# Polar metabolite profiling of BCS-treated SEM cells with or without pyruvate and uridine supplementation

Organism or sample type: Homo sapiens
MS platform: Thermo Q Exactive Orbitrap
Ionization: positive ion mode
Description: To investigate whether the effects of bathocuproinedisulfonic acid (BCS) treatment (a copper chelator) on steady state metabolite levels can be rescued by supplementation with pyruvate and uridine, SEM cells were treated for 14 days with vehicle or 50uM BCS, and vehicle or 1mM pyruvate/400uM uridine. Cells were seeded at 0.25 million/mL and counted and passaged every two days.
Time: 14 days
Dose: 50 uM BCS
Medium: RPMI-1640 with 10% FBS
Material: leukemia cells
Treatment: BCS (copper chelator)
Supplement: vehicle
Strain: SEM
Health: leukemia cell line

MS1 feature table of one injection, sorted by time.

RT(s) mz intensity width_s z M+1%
224 168.065 2.6e5 18 - -
224 214.090 2.1e5 71 - -
224 150.054 1.4e5 16 - -
224 195.076 9.8e4 31 - -
224 359.107 7.6e4 16 - -
224 442.910 6.1e4 53 - -
224 219.174 4.2e4 7 - -
224 193.001 4.1e4 18 - -
225 186.148 4.2e4 18 - -
227 270.060 2.6e5 35 1 17
227 213.086 1.8e5 41 - -
227 143.081 1.2e5 19 - -
227 481.939 6.6e4 53 - -
227 229.063 5.6e4 13 - -
228 446.218 8.3e4 6 - -
228 171.076 6.2e4 22 - -
228 328.108 5.2e4 137 - -
228 445.174 4.3e4 15 - -
228 718.567 4.1e4 16 - -
230 226.074 1.2e5 18 - -
231 384.292 4.8e4 47 - -
231 459.973 4.5e4 40 - -
233 445.950 5.2e5 54 - -
234 445.943 5.3e5 67 - -
234 449.966 4.1e5 70 - -
234 487.003 1.8e5 32 1 30
236 428.949 1.8e5 37 - -
236 446.017 1.8e5 41 - -
236 269.210 8.7e4 141 - -
236 115.050 7.0e4 19 - -
236 217.081 4.9e4 10 - -
236 162.076 4.4e4 51 - -
237 181.016 1.3e5 15 - -
237 445.730 1.1e5 7 2 88
237 446.035 8.7e4 18 - -
237 231.097 6.6e4 35 - -
237 283.078 5.0e4 105 - -
239 175.082 3.0e5 16 - -
239 331.146 1.1e5 22 - -
239 139.111 5.2e4 13 - -
239 89.996 5.1e4 10 - -
239 211.096 4.4e4 29 - -
239 90.547 4.1e4 19 - -
240 258.079 5.5e5 60 - -
240 445.925 1.1e5 37 - -
240 155.045 8.3e4 26 - -
240 344.115 5.7e4 40 - -
240 175.148 5.2e4 43 - -
240 191.067 4.8e4 29 - -
240 430.946 4.5e4 29 - -
242 232.081 4.5e5 13 - -
242 172.060 4.3e5 18 - -
242 150.112 3.0e5 15 - -
242 445.934 2.3e5 54 - -
242 230.065 1.3e5 18 - -
242 197.128 9.8e4 26 - -
242 140.107 7.7e4 21 - -
242 446.952 5.0e4 9 - -
242 268.103 5.0e4 18 - -
243 446.008 4.3e5 44 1 20
243 412.934 1.8e5 72 - -
243 869.935 1.5e5 76 - -
243 445.724 1.2e5 9 - -
243 111.091 4.1e4 21 - -
244 289.054 9.5e4 15 - -
244 215.066 6.4e4 28 - -
244 137.045 4.8e4 13 - -
244 144.174 4.6e4 25 - -
244 537.166 4.3e4 37 - -
246 446.026 1.1e5 48 - -
246 161.066 5.1e4 13 - -
246 173.055 5.0e4 13 - -
246 196.126 4.7e4 15 - -
246 267.194 4.4e4 50 - -
247 289.091 3.2e5 6 - -
247 411.942 2.0e5 63 - -
247 474.008 1.5e5 62 - -
247 239.065 1.0e5 7 - -
247 259.080 7.7e4 34 - -
247 294.115 5.3e4 66 - -
247 434.332 4.7e4 84 - -
247 90.546 4.4e4 38 - -
247 212.954 4.2e4 16 - -
249 111.493 1.2e5 76 - -
249 446.945 8.5e4 35 - -
249 154.049 5.5e4 19 - -
249 413.780 5.2e4 19 - -
249 429.950 5.2e4 31 - -
249 112.075 4.7e4 26 - -
249 305.267 4.7e4 9 - -
249 130.122 4.4e4 89 - -
250 343.111 3.6e5 38 - -
250 227.102 4.2e4 32 - -
250 155.070 4.2e4 84 - -
252 71.085 4.2e4 23 - -
253 74.060 2.2e5 21 - -
253 445.732 8.6e4 31 - -
255 207.158 4.8e4 37 - -
255 98.984 4.4e4 53 - -
256 491.981 2.9e5 129 - -
